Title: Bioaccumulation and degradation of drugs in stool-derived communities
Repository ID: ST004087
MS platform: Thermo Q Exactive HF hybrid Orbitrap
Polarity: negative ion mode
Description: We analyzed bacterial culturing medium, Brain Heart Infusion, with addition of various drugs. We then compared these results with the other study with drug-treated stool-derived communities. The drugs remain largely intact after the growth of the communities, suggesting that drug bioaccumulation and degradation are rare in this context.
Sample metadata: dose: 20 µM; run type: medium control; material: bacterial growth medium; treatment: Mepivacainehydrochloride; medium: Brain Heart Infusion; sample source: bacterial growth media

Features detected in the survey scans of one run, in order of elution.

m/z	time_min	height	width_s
225.088	2.26	1.6e5	6
105.018	2.26	1.6e5	6
301.151	2.26	1.5e5	2
333.167	2.26	1.4e5	4
117.018	2.27	1.4e6	6
466.231	2.27	3.2e5	2
331.207	2.27	1.8e5	3
68.995	2.27	8.6e5	2
158.082	2.27	5.6e5	19
293.139	2.27	3.9e5	2
457.163	2.27	3.7e5	2
95.807	2.27	2.7e5	2
95.809	2.27	2.0e5	2
415.202	2.27	1.7e5	7
364.188	2.27	1.5e5	3
118.930	2.28	1.5e6	4
238.004	2.28	9.6e5	2
184.072	2.28	7.7e5	4
344.135	2.28	6.3e5	2
379.162	2.28	5.5e5	1
120.927	2.28	5.5e5	3
360.977	2.28	4.9e5	2
240.001	2.28	3.8e5	2
216.135	2.28	3.6e5	1
236.104	2.28	2.4e5	2
456.237	2.28	1.5e5	2
467.191	2.29	1.3e6	2
406.118	2.29	1.1e6	2
445.129	2.29	9.3e5	2
316.140	2.29	8.5e5	2
241.038	2.29	5.6e5	2
165.068	2.29	5.0e5	2
551.320	2.29	4.5e5	5
249.088	2.29	3.4e5	2
208.114	2.29	3.3e5	2
116.050	2.29	3.0e5	2
574.041	2.29	2.9e5	2
196.072	2.29	2.8e5	4
551.153	2.29	2.3e5	3
292.076	2.29	2.2e5	2
444.938	2.29	1.9e5	2
321.966	2.29	1.7e5	2
407.924	2.29	1.4e5	2
204.080	2.29	1.3e5	2
417.226	2.30	1.0e6	2
454.967	2.30	5.9e5	3
210.077	2.30	4.9e5	2
238.131	2.30	3.2e5	2
405.927	2.30	2.5e5	2
62.008	2.30	2.5e5	2
62.009	2.30	2.5e5	2
342.178	2.30	2.1e5	2
325.000	2.30	2.0e5	2
489.889	2.30	1.7e5	2
291.146	2.30	1.3e6	3
499.918	2.30	8.4e5	2
242.078	2.30	4.9e5	3
583.879	2.30	4.8e5	2
303.167	2.30	4.2e5	3
288.084	2.30	3.5e5	3
370.815	2.30	3.3e5	4
257.162	2.30	3.1e5	3
538.928	2.30	2.5e5	2
543.190	2.30	2.5e5	3
211.062	2.30	2.0e5	2
501.916	2.30	1.9e5	2
384.154	2.30	1.5e5	4
397.246	2.31	6.8e5	4
197.066	2.31	6.8e5	5
431.230	2.31	5.9e5	3
410.170	2.31	3.6e5	3
337.152	2.31	3.3e5	2
214.919	2.31	3.2e5	2
454.777	2.31	1.9e5	4
538.738	2.31	1.8e5	3
300.135	2.31	1.7e5	3
245.093	2.31	1.5e5	2
464.805	2.32	1.3e6	3
291.099	2.32	1.1e6	2
363.179	2.32	1.1e6	3
548.767	2.32	9.3e5	3
381.972	2.32	7.2e5	2
247.112	2.32	7.0e5	2
298.010	2.32	6.3e5	2
425.205	2.32	5.7e5	3
409.184	2.32	5.3e5	3
632.729	2.32	4.7e5	3
550.765	2.32	4.5e5	2
164.107	2.32	3.5e5	3
465.933	2.32	3.5e5	2
634.727	2.32	2.6e5	2
375.060	2.32	2.4e5	2
716.690	2.32	2.3e5	2
345.086	2.32	2.1e5	3
282.156	2.32	2.0e5	3
153.032	2.32	1.9e5	2
288.851	2.32	1.9e5	5
383.970	2.32	1.5e5	2
211.082	2.32	1.5e5	4
718.689	2.32	1.4e5	2
151.060	2.32	1.4e6	5
299.138	2.32	1.0e6	2
549.895	2.32	3.9e5	2
170.056	2.32	3.7e5	2
633.856	2.32	2.5e5	2
717.818	2.32	1.7e5	2
372.813	2.32	1.7e5	4
635.855	2.32	1.4e5	2
243.062	2.33	5.3e5	3
200.067	2.33	4.9e5	2
224.115	2.33	4.0e5	2
176.092	2.33	2.2e5	3
131.084	2.33	1.8e5	3
439.220	2.33	1.7e5	3
318.158	2.34	1.1e6	2
429.218	2.34	4.9e5	3
468.148	2.34	2.5e5	2
196.947	2.34	2.1e5	5
141.066	2.34	1.5e5	2
310.151	2.34	9.4e5	2
311.102	2.34	9.2e5	3
332.165	2.34	5.1e5	3
333.178	2.34	4.0e5	2
364.163	2.34	3.5e5	2
395.063	2.34	1.6e5	3
498.203	2.34	1.3e5	2
228.087	2.34	1.3e5	3
287.173	2.35	4.3e5	2
237.099	2.35	2.6e5	2
68.995	2.36	8.0e5	10
293.151	2.36	7.1e5	4
357.215	2.36	6.4e5	3
560.276	2.36	4.9e5	3
185.045	2.36	4.3e5	2
210.124	2.36	4.0e5	2
94.994	2.36	2.0e5	4
232.119	2.36	1.6e5	2
260.071	2.36	1.3e5	3
360.131	2.37	8.5e5	2
229.083	2.37	5.2e5	3
448.230	2.37	5.1e5	2
362.176	2.37	3.5e5	2
263.117	2.37	2.6e5	1
194.012	2.37	2.6e5	2
399.188	2.37	2.4e5	2
317.021	2.37	2.3e5	3
389.194	2.37	2.2e5	3
206.057	2.37	2.0e5	4
267.986	2.37	1.9e5	2
231.992	2.37	1.9e5	2
424.122	2.37	1.9e5	2
228.137	2.37	1.9e5	3
338.167	2.37	1.8e5	3
279.099	2.37	1.8e5	2
477.283	2.37	1.8e5	2
136.076	2.37	1.8e5	2
94.980	2.37	1.6e5	2
455.288	2.37	1.6e5	2
528.341	2.37	1.5e5	2
346.162	2.37	1.4e5	3
629.331	2.37	1.4e5	2
113.024	2.37	1.1e6	3
527.247	2.37	1.1e6	2
266.088	2.37	9.2e5	2
71.013	2.37	8.3e5	3
256.059	2.37	7.7e5	2
265.989	2.37	7.1e5	2
143.034	2.37	7.0e5	3
254.067	2.37	6.4e5	2
210.088	2.37	6.2e5	2
101.024	2.37	5.9e5	4
336.170	2.37	5.4e5	2
364.188	2.37	5.1e5	3
201.088	2.37	5.0e5	2
348.160	2.37	4.7e5	3
61.987	2.37	4.7e5	3
361.107	2.37	4.3e5	2
480.257	2.37	4.1e5	2
406.105	2.37	3.9e5	3
401.241	2.37	3.9e5	2
172.061	2.37	3.8e5	2
377.193	2.37	3.7e5	3
284.071	2.37	3.3e5	2
356.138	2.37	3.2e5	2
272.125	2.37	3.1e5	3
491.194	2.37	3.1e5	2
334.177	2.37	3.1e5	2
537.305	2.37	3.0e5	2
220.082	2.37	2.9e5	2
360.099	2.37	2.8e5	2
235.072	2.37	2.5e5	2
258.056	2.37	2.4e5	2
385.246	2.37	2.3e5	2
149.045	2.37	2.3e5	4
242.052	2.37	2.2e5	2
240.099	2.37	2.2e5	2
352.165	2.37	2.1e5	2
454.267	2.37	2.1e5	2
147.066	2.37	2.0e5	9
286.141	2.37	1.9e5	3
